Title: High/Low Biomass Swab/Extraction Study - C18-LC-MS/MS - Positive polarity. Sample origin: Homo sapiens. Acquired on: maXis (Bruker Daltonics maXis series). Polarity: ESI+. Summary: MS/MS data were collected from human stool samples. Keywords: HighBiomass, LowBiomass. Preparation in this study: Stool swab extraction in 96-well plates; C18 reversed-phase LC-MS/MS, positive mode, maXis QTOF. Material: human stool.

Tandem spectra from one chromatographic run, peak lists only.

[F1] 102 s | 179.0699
97.989   45.3; 114.988   40.3; 120.088   53.2; 140.005   34.5; 142.976   38.1; 143.110   44.6; 147.034   49.6; 149.063   47.5; 153.985   36.7; 157.054   38.1; 158.818   37.4; 160.056   35.3; 167.048   34.5; 167.079   36.7; 170.081   46.8; 171.081   44.6; 173.048   44.6; 179.069   100.0

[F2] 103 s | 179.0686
99.083   47.1; 108.978   45.7; 114.893   52.2; 126.043   40.6; 133.018   44.2; 138.057   37.0; 143.109   47.1; 149.044   47.1; 151.073   39.8; 157.053   42.0; 158.012   39.1; 159.169   41.3; 161.028   39.8; 162.006   36.2; 167.974   37.7; 171.085   73.2; 171.135   39.1; 179.069   100.0

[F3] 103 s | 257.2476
85.103   39.8; 103.080   36.7; 123.092   45.8; 160.988   35.5; 163.073   78.3; 165.085   34.3; 169.045   49.4; 179.000   54.8; 193.061   39.2; 199.066   34.3; 211.909   45.2; 212.036   40.4; 221.022   58.4; 226.047   35.5; 234.086   34.9; 239.149   62.1; 247.115   39.8; 257.245   100.0

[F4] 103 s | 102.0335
79.017   77.9; 79.066   7.6; 82.025   21.4; 84.960   14.5; 88.022   100.0; 91.023   17.7; 97.027   60.5; 99.021   18.6; 100.032   43.8

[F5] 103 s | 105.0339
77.039   20.5; 84.959   19.5; 87.968   18.2; 92.016   23.6; 95.048   20.9; 105.035   100.0

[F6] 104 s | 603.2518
99.047   20.6; 121.831   20.6; 139.040   21.4; 191.107   20.6; 201.009   20.2; 241.098   20.2; 243.016   27.6; 261.111   78.2; 262.107   25.3; 280.035   21.8; 280.075   23.0; 312.032   21.8; 365.138   100.0; 366.133   46.7; 367.147   25.3; 395.166   20.6; 399.088   27.2; 416.139   21.4

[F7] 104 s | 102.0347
79.016   100.0; 88.023   76.9; 91.027   38.5; 95.032   31.2; 96.984   11.5; 97.032   28.4; 97.116   26.4

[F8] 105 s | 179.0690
101.062   47.9; 105.036   83.6; 106.036   90.0; 110.056   40.7; 118.045   80.0; 123.044   42.1; 127.052   50.7; 128.982   39.3; 133.087   65.7; 136.079   40.0; 137.062   38.6; 141.031   39.3; 148.055   52.1; 161.976   40.0; 167.048   40.7; 170.076   47.9; 176.054   46.4; 179.069   100.0

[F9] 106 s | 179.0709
105.034   69.0; 109.065   42.5; 113.963   44.6; 114.033   57.6; 115.007   50.3; 117.036   59.0; 133.051   40.3; 136.114   45.3; 138.106   38.8; 143.035   54.0; 148.116   48.9; 149.039   50.3; 157.054   39.6; 167.040   58.3; 170.055   41.0; 170.078   44.6; 171.082   48.9; 179.073   100.0

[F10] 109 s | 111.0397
87.007   50.0; 97.029   100.0; 98.017   40.3; 99.017   32.3

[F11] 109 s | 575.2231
243.053   9.6; 261.109   35.7; 262.116   10.0; 291.944   9.8; 292.008   10.8; 294.013   10.8; 335.106   12.0; 337.104   100.0; 337.145   17.9; 338.108   15.6; 340.027   11.3; 365.134   18.8; 366.134   12.1; 391.117   11.6; 393.140   9.5; 394.194   9.8; 419.068   9.6; 448.126   10.0

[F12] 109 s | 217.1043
105.033   26.2; 127.036   24.6; 138.045   26.6; 141.089   26.2; 142.866   25.4; 144.960   29.5; 154.993   28.3; 158.087   30.7; 160.990   40.6; 165.090   43.8; 181.129   26.6; 183.100   71.3; 193.199   27.1; 195.942   26.6; 196.081   25.8; 199.093   34.8; 205.048   30.3; 217.104   100.0

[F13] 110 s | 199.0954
91.054   55.2; 106.038   34.0; 123.044   33.5; 136.053   34.0; 137.980   33.0; 140.047   64.6; 141.089   55.2; 154.096   33.5; 155.017   50.7; 155.071   33.5; 180.071   39.4; 180.095   61.1; 181.088   53.7; 183.100   49.3; 189.046   33.5; 192.073   36.0; 192.821   36.9; 199.093   100.0

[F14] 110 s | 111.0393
87.004   100.0; 88.023   96.0; 88.110   32.0; 90.003   70.6; 96.010   90.7; 97.026   56.0; 100.023   79.9; 108.013   69.3; 109.015   77.3

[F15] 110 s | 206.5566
95.087   72.3; 107.087   94.0; 109.105   63.8; 123.087   74.7; 147.116   60.2; 147.898   60.2; 149.058   65.0; 151.081   75.9; 160.995   78.3; 167.068   65.0; 169.084   100.0; 177.066   68.6; 179.085   75.9; 183.985   61.4; 190.138   65.0; 191.080   74.7; 195.050   72.3; 203.063   63.8

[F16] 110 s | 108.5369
81.068   82.6; 87.003   42.0; 97.033   94.2; 98.015   100.0

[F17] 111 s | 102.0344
78.999   23.9; 79.016   96.5; 84.963   22.7; 88.022   100.0; 88.093   6.1; 90.024   22.2; 91.025   18.1; 91.949   17.5; 97.031   34.1

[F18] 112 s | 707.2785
169.071   24.2; 185.080   26.4; 227.085   15.1; 229.073   18.4; 326.662   16.2; 332.959   16.5; 348.879   14.6; 365.137   100.0; 366.140   17.9; 366.205   14.6; 377.144   15.4; 381.081   15.9; 383.086   14.8; 404.012   15.7; 428.119   15.4; 495.230   16.2; 509.112   15.1; 569.599   15.1

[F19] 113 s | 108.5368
96.010   86.3; 97.024   100.0; 98.510   74.0; 103.833   52.1; 108.536   91.8

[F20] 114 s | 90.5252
79.017   75.6; 80.646   6.4; 88.023   100.0; 88.527   66.7

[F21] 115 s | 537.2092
105.033   9.4; 133.050   9.9; 201.003   14.4; 208.083   10.6; 239.022   9.7; 273.079   9.9; 332.147   12.7; 337.104   100.0; 338.108   23.4; 339.137   10.7; 350.102   10.6; 365.135   16.5; 377.109   9.6; 413.102   9.6; 431.136   11.9; 445.148   9.7; 462.115   9.9; 496.354   9.6

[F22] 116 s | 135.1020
89.059   100.0; 98.976   41.7; 109.105   38.3; 113.966   46.7; 114.086   45.8; 116.967   42.5; 117.092   58.3; 127.045   38.3; 135.100   65.0

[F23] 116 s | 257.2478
92.057   43.4; 98.983   36.0; 105.054   33.7; 133.085   43.4; 143.073   40.0; 149.095   61.7; 163.074   100.0; 164.075   35.4; 180.060   37.1; 186.032   40.0; 187.077   35.4; 199.061   38.3; 199.093   48.0; 218.092   33.7; 239.126   37.1; 239.154   54.8; 250.127   39.4; 257.251   80.0

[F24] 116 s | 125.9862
79.052   35.9; 84.961   96.5; 86.043   54.9; 97.063   25.4; 97.989   21.1; 98.954   25.4; 99.081   42.3; 107.085   100.0; 108.986   51.4; 109.007   7.0; 110.975   41.6; 111.996   53.5; 113.035   41.6; 116.967   30.3; 117.040   19.7; 120.983   41.6

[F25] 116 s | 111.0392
77.013   45.5; 79.017   32.8; 83.049   34.3; 87.004   78.4; 88.022   83.6; 88.041   36.6; 97.033   41.8; 99.015   100.0; 109.038   32.8

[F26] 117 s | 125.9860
81.074   84.3; 83.044   57.2; 83.120   57.2; 84.962   60.0; 88.025   100.0; 99.075   67.2; 107.085   55.7; 107.984   84.3; 108.091   65.8; 111.095   54.3; 115.050   58.6; 125.987   71.4

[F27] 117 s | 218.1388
99.044   55.4; 105.036   91.7; 105.058   53.7; 113.004   55.4; 123.047   52.9; 147.086   52.9; 153.034   54.5; 159.096   56.2; 160.994   53.7; 165.092   100.0; 179.000   75.2; 183.037   52.1; 183.102   73.5; 190.007   53.7; 197.017   76.0; 200.070   55.4; 201.117   85.1; 212.016   56.2

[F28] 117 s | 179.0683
89.059   62.4; 97.993   52.3; 105.042   46.8; 118.018   45.9; 118.047   56.0; 119.110   69.7; 139.075   47.7; 143.995   49.5; 146.054   49.5; 151.053   49.5; 155.104   49.5; 157.051   87.2; 157.975   44.9; 163.035   44.9; 167.045   100.0; 168.032   52.3; 173.051   55.0; 179.071   76.1

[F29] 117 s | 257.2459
83.983   48.1; 105.031   83.7; 105.045   57.0; 163.077   100.0; 164.081   48.1; 178.990   44.4; 184.984   44.4; 195.041   44.4; 197.122   51.9; 207.057   60.7; 209.071   51.1; 211.108   45.2; 222.127   44.4; 223.108   54.8; 225.062   53.3; 235.055   45.9; 240.154   54.8; 257.244   90.4

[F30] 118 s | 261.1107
107.087   64.3; 139.074   65.5; 144.000   91.7; 145.106   76.2; 170.042   90.5; 172.138   77.4; 205.091   77.4; 210.023   64.3; 214.059   66.7; 222.098   100.0; 225.073   69.1; 229.004   77.4; 235.088   70.3; 242.025   64.3; 242.081   73.8; 242.907   73.8; 243.119   65.5; 252.049   72.6

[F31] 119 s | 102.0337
79.017   100.0; 88.022   67.4; 88.061   7.7; 94.943   14.2

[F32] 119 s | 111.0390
79.015   19.4; 87.001   19.4; 88.023   47.0; 90.009   23.3; 90.865   13.4; 96.012   28.9; 97.026   100.0; 98.978   5.2; 99.020   29.3

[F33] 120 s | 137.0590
88.024   29.4; 91.053   32.3; 93.069   31.2; 96.961   24.1; 97.029   31.8; 97.989   22.4; 100.033   11.2; 100.990   19.4; 102.973   34.7; 109.063   30.0; 137.056   100.0

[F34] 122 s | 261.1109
85.030   13.6; 107.048   9.4; 141.094   11.2; 163.012   10.4; 177.005   11.6; 182.067   11.6; 188.074   13.6; 191.077   9.9; 194.073   12.4; 205.046   9.5; 209.114   12.1; 233.078   10.0; 239.063   10.0; 241.046   10.0; 243.035   9.5; 246.999   10.0; 251.081   11.9; 261.113   100.0

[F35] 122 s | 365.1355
105.035   5.2; 139.075   5.3; 153.083   5.4; 155.067   7.0; 167.067   13.7; 228.099   6.7; 243.019   5.6; 275.047   6.2; 275.090   6.0; 276.090   6.0; 283.095   5.9; 292.087   6.2; 311.151   5.4; 328.108   8.1; 330.978   5.8; 339.118   6.6; 343.106   5.4; 365.138   100.0

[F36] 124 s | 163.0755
105.035   62.8; 106.040   21.5; 108.089   20.7; 110.041   22.6; 114.025   24.9; 114.099   17.2; 118.969   26.8; 121.978   23.4; 122.020   23.4; 126.986   20.3; 131.033   28.0; 133.027   35.3; 139.052   20.3; 139.984   53.7; 151.055   24.1; 153.058   18.0; 157.034   24.5; 163.078   100.0

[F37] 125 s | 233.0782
94.060   16.5; 100.994   16.8; 105.033   14.6; 160.992   29.5; 165.029   16.5; 172.095   27.0; 173.099   16.8; 185.011   14.9; 186.105   14.6; 197.015   19.8; 199.095   20.9; 202.027   20.7; 209.062   16.5; 211.057   34.4; 219.127   19.3; 223.085   15.1; 226.134   14.6; 233.078   100.0

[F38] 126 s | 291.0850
97.025   54.8; 123.087   55.6; 127.042   50.8; 154.071   56.3; 195.138   61.9; 208.089   52.4; 222.071   53.2; 230.994   53.2; 239.059   74.6; 248.998   50.0; 253.095   52.4; 257.063   71.4; 262.122   54.8; 263.106   51.6; 269.092   54.8; 271.092   67.5; 282.102   100.0; 284.092   54.8

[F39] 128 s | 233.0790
87.043   41.4; 103.040   19.6; 105.033   21.8; 141.998   18.7; 145.035   19.3; 151.046   28.0; 154.054   19.0; 176.004   19.6; 178.039   18.7; 183.104   18.4; 185.060   21.2; 189.112   19.3; 191.979   19.3; 199.097   19.9; 205.078   51.1; 211.057   45.2; 229.947   19.9; 233.081   100.0

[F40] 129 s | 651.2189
137.064   6.4; 147.067   6.1; 150.075   6.2; 173.084   7.5; 240.981   6.7; 241.030   10.4; 292.093   10.8; 293.110   6.4; 297.100   7.1; 312.134   5.9; 320.141   5.9; 337.105   100.0; 338.109   25.2; 356.124   7.5; 365.125   7.1; 371.095   7.1; 449.137   9.4; 521.108   6.7

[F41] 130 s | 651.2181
148.091   7.9; 150.065   7.9; 201.009   7.6; 227.066   7.4; 259.060   8.7; 260.082   7.5; 303.071   7.4; 305.058   7.4; 307.114   12.7; 311.162   7.3; 337.105   100.0; 338.108   40.7; 339.110   7.6; 359.113   8.1; 479.129   8.1; 493.090   8.0; 517.137   7.4; 518.146   8.0

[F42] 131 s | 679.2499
206.100   7.7; 220.084   5.5; 243.110   6.7; 255.019   6.3; 294.051   5.8; 337.107   46.3; 338.113   11.2; 339.228   5.6; 341.062   6.1; 365.136   100.0; 365.190   5.7; 366.137   15.6; 366.179   6.6; 431.132   5.6; 521.147   6.5; 611.236   6.3; 645.264   6.4; 677.199   6.6

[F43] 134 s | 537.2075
148.060   8.3; 176.128   9.6; 223.050   8.4; 225.045   9.1; 247.065   10.5; 266.058   8.6; 277.023   9.3; 281.133   7.8; 297.131   12.8; 299.025   8.2; 317.133   11.0; 337.106   100.0; 337.185   11.5; 338.109   22.4; 349.117   8.7; 355.101   9.3; 356.121   7.8; 497.171   8.4

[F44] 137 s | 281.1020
91.055   54.4; 103.038   51.2; 119.029   67.2; 125.060   60.8; 164.968   51.2; 169.048   55.2; 175.098   59.2; 185.090   55.2; 187.066   59.2; 188.069   52.8; 195.067   100.0; 206.091   52.8; 219.171   52.0; 223.054   65.6; 255.034   60.8; 268.069   68.0; 270.156   62.4; 281.102   77.6

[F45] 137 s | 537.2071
167.063   11.9; 167.081   11.4; 176.091   12.3; 224.102   12.3; 225.060   12.4; 245.062   11.6; 245.097   11.2; 251.024   15.8; 261.110   12.6; 283.145   14.5; 285.061   11.2; 333.053   15.4; 337.106   100.0; 338.105   64.8; 365.129   31.2; 385.143   14.2; 424.887   11.6; 487.148   12.4

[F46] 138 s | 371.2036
123.043   37.0; 149.060   54.9; 171.099   100.0; 172.102   51.5; 176.062   41.6; 183.101   46.8; 185.079   51.5; 187.102   38.7; 189.027   39.9; 214.082   38.2; 223.053   37.6; 223.093   52.6; 225.114   67.6; 229.076   37.0; 281.134   39.9; 283.098   38.7; 287.096   44.5; 296.094   39.9

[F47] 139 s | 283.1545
89.059   19.7; 93.070   16.4; 121.068   13.4; 133.092   18.9; 142.059   13.0; 149.061   15.2; 169.057   13.8; 171.096   15.6; 192.054   13.0; 197.009   14.4; 200.096   15.8; 209.074   23.1; 223.091   13.4; 237.037   17.7; 241.138   22.7; 242.025   16.8; 265.142   34.1; 283.151   100.0

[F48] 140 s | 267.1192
99.063   29.7; 125.060   31.4; 125.891   35.3; 126.043   26.3; 129.090   31.9; 138.104   25.4; 149.131   25.4; 151.037   44.4; 178.061   40.1; 183.080   26.7; 185.016   25.9; 190.094   26.3; 212.031   29.3; 222.077   27.1; 226.050   28.9; 257.096   29.7; 261.077   26.7; 267.120   100.0

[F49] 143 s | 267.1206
121.106   21.1; 143.104   20.7; 146.096   26.3; 153.997   22.1; 161.059   41.1; 167.040   26.3; 169.053   20.7; 178.100   21.8; 182.115   20.7; 185.008   22.5; 185.087   24.2; 204.110   21.1; 221.162   21.8; 233.121   22.5; 236.065   22.5; 248.038   25.3; 249.142   21.1; 267.120   100.0

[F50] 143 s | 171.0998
96.051   5.2; 101.024   5.0; 115.040   4.5; 116.001   5.4; 130.011   4.8; 130.054   6.3; 138.046   5.0; 143.045   5.1; 144.100   4.7; 148.057   4.8; 150.053   5.9; 153.064   5.9; 153.090   9.3; 153.992   5.2; 154.966   4.6; 159.064   11.6; 169.076   4.8; 171.101   100.0

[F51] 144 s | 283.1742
80.896   48.9; 89.060   90.1; 133.087   100.0; 134.096   77.1; 137.062   91.6; 177.111   67.2; 187.116   54.2; 219.017   49.6; 219.140   70.2; 221.136   87.0; 241.089   55.7; 247.137   62.6; 251.102   53.4; 253.092   48.1; 265.092   54.2; 265.142   65.7; 267.145   57.2; 275.064   58.0

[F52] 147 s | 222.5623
123.084   73.9; 129.092   83.8; 141.820   65.8; 147.084   54.1; 147.123   66.7; 156.062   64.9; 163.076   67.6; 166.062   74.8; 187.095   87.4; 188.036   64.9; 188.074   55.8; 199.012   68.5; 202.053   58.6; 206.121   60.3; 211.060   100.0; 212.089   64.0; 215.066   58.6; 219.012   58.6

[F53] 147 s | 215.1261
108.052   8.8; 111.080   8.5; 118.092   8.5; 139.074   10.4; 163.072   8.6; 167.068   16.8; 172.054   9.2; 179.070   12.8; 181.085   21.8; 189.038   8.3; 196.031   8.3; 196.100   8.9; 196.153   12.9; 197.116   22.1; 199.099   14.9; 204.969   9.9; 205.969   9.7; 215.126   100.0

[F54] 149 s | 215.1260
93.070   12.1; 101.056   12.1; 109.067   15.1; 123.078   11.2; 125.060   19.7; 127.040   12.1; 139.077   23.0; 144.002   11.9; 155.105   18.2; 160.043   14.3; 177.011   11.5; 197.079   14.9; 197.116   30.5; 198.148   12.6; 199.093   20.1; 199.136   14.1; 202.106   11.9; 215.125   100.0

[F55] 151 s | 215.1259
83.105   6.6; 97.066   6.6; 139.076   12.8; 146.047   7.0; 153.089   8.0; 154.037   6.7; 154.064   9.4; 155.107   7.0; 179.100   6.8; 181.086   13.9; 181.124   7.7; 187.091   9.6; 191.066   7.1; 194.176   7.1; 197.119   10.8; 198.147   8.4; 199.096   6.7; 215.126   100.0

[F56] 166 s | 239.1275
99.079   14.8; 105.034   47.4; 117.093   15.8; 135.079   14.3; 163.076   95.2; 164.078   44.6; 165.019   18.3; 179.099   16.3; 187.105   14.3; 201.074   15.8; 205.118   17.8; 210.075   14.3; 220.135   18.8; 221.087   15.3; 222.164   46.6; 223.129   23.6; 230.100   18.3; 239.125   100.0

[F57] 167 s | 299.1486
95.048   57.8; 111.078   47.9; 149.060   64.7; 173.095   47.1; 191.107   52.9; 193.067   34.0; 203.072   44.3; 203.109   43.4; 217.124   46.3; 239.237   36.1; 245.119   64.4; 257.246   34.4; 263.128   34.0; 271.111   38.5; 272.086   33.2; 281.101   35.3; 297.164   65.2; 299.145   100.0

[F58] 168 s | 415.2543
95.052   39.6; 132.105   39.0; 133.087   95.8; 142.123   39.6; 169.089   39.0; 177.115   90.9; 181.054   40.8; 184.072   50.6; 187.107   40.2; 208.051   44.5; 236.098   53.7; 241.089   40.8; 260.063   49.4; 306.097   39.6; 306.153   40.8; 351.118   42.7; 413.182   52.4; 415.259   100.0

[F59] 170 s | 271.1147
106.964   7.5; 125.058   7.6; 133.099   12.7; 160.094   7.8; 161.061   8.3; 175.075   8.0; 183.079   7.5; 185.057   7.8; 192.082   7.6; 202.073   7.5; 229.017   7.4; 231.097   7.9; 235.142   7.4; 237.112   9.7; 247.029   9.6; 249.061   11.5; 255.153   11.9; 271.113   100.0

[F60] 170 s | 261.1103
99.041   9.6; 123.081   7.9; 143.105   11.9; 151.114   7.6; 165.098   7.5; 179.106   10.1; 184.087   7.5; 185.119   7.8; 207.140   11.9; 209.153   8.2; 214.152   7.5; 225.115   8.7; 225.148   15.6; 227.165   14.5; 231.118   11.9; 243.121   10.1; 245.122   8.8; 261.111   100.0

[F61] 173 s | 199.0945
91.054   15.3; 111.124   14.6; 114.978   13.5; 119.087   14.4; 123.080   14.6; 125.097   14.4; 135.081   23.4; 145.032   14.4; 154.130   15.1; 156.034   15.5; 156.099   13.7; 165.087   19.0; 171.078   15.5; 179.037   15.1; 181.050   17.6; 181.117   13.5; 189.096   20.7; 199.095   100.0

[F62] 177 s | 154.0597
81.034   14.5; 101.042   13.6; 103.050   13.8; 110.039   14.5; 111.042   19.4; 123.111   13.4; 125.096   15.0; 127.035   38.3; 127.065   14.7; 127.114   13.4; 128.042   15.0; 131.051   14.1; 135.089   20.5; 141.066   13.8; 143.061   15.4; 145.054   17.1; 152.037   13.8; 154.059   100.0

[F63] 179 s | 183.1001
93.071   22.7; 97.971   16.2; 98.072   26.2; 107.104   19.9; 123.046   24.5; 123.083   16.2; 127.074   20.7; 137.057   21.6; 141.956   32.5; 147.082   16.4; 155.069   33.0; 161.048   25.8; 162.009   17.5; 165.062   15.5; 165.088   22.3; 167.107   23.4; 181.113   16.6; 183.099   100.0

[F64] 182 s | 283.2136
99.042   1.5; 112.087   41.5; 113.091   2.9; 121.100   1.6; 123.041   6.3; 160.995   1.4; 167.111   2.6; 172.130   1.6; 225.108   4.0; 253.080   1.3; 265.147   5.3; 266.143   1.5; 267.166   1.4; 270.059   2.0; 283.214   100.0

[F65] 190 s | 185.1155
85.031   6.4; 95.102   6.5; 96.089   7.0; 125.100   8.5; 126.099   6.6; 127.096   6.5; 139.075   6.8; 139.108   11.5; 148.084   6.7; 149.098   10.6; 151.078   8.2; 154.049   6.6; 161.071   8.5; 162.054   6.4; 163.112   6.3; 167.112   11.9; 168.111   7.8; 185.115   100.0

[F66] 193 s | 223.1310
81.070   7.4; 93.056   7.5; 111.082   8.5; 131.004   15.5; 131.111   6.9; 156.067   7.5; 168.103   7.3; 169.057   17.6; 189.092   10.0; 189.131   11.1; 199.029   7.7; 205.118   7.5; 206.060   8.1; 207.136   7.3; 209.157   7.9; 210.970   8.7; 217.045   7.2; 223.132   100.0

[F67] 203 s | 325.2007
99.043   16.1; 125.096   10.0; 141.091   11.8; 148.123   8.8; 163.077   12.4; 165.089   16.4; 167.107   13.2; 179.133   8.7; 181.057   12.0; 207.138   9.3; 230.113   8.7; 234.150   9.2; 242.161   8.9; 289.179   11.2; 292.083   8.9; 307.215   9.2; 323.176   9.1; 325.198   100.0

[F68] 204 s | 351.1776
99.085   10.4; 205.063   11.1; 211.092   11.2; 230.070   16.9; 244.085   14.8; 245.090   12.2; 248.103   14.4; 255.100   10.4; 258.080   16.9; 285.062   11.8; 301.132   10.8; 315.157   10.5; 315.193   10.4; 333.208   11.6; 333.300   13.6; 335.219   16.8; 349.165   10.7; 351.178   100.0

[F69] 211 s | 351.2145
109.067   7.5; 151.077   4.4; 163.073   6.2; 175.117   4.3; 197.085   4.4; 217.113   5.9; 222.087   4.6; 247.091   6.5; 252.131   5.9; 267.048   4.9; 314.212   5.4; 315.208   4.4; 317.224   4.4; 333.210   12.7; 334.207   6.7; 349.157   7.3; 349.197   11.1; 351.214   100.0

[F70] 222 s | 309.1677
109.101   6.5; 131.050   8.6; 143.108   10.1; 147.078   7.7; 155.075   10.4; 163.114   8.2; 175.153   6.5; 193.108   6.9; 225.118   8.8; 249.143   10.2; 275.195   11.7; 290.143   9.7; 291.122   11.3; 293.137   7.0; 293.207   11.6; 304.808   6.4; 307.184   7.1; 309.167   100.0

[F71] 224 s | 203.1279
96.089   21.6; 97.102   29.3; 111.118   20.9; 121.101   22.7; 122.112   20.1; 126.047   21.6; 130.081   22.3; 131.081   21.2; 139.109   46.1; 140.120   24.2; 151.114   22.3; 162.096   24.5; 167.115   24.2; 173.057   23.8; 185.118   33.0; 192.090   26.0; 193.072   23.8; 203.125   100.0

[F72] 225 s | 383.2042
113.056   52.7; 123.044   87.9; 124.048   42.3; 137.095   46.7; 155.104   54.9; 171.140   44.5; 172.130   85.2; 189.121   45.6; 204.161   42.8; 213.196   43.9; 265.145   60.4; 280.165   41.2; 351.190   41.7; 365.239   43.4; 367.213   61.5; 381.186   100.0; 381.229   52.2; 383.210   97.8

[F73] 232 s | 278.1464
123.080   18.5; 137.094   36.6; 155.107   100.0; 185.093   27.3; 200.092   28.1; 201.095   52.0; 203.093   41.0; 208.104   18.3; 211.065   33.2; 229.074   42.7; 246.216   19.8; 247.085   41.9; 248.083   27.1; 257.128   18.5; 259.204   23.4; 265.097   23.2; 267.096   23.2; 268.145   23.9

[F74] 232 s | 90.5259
88.021   100.0; 90.524   56.9
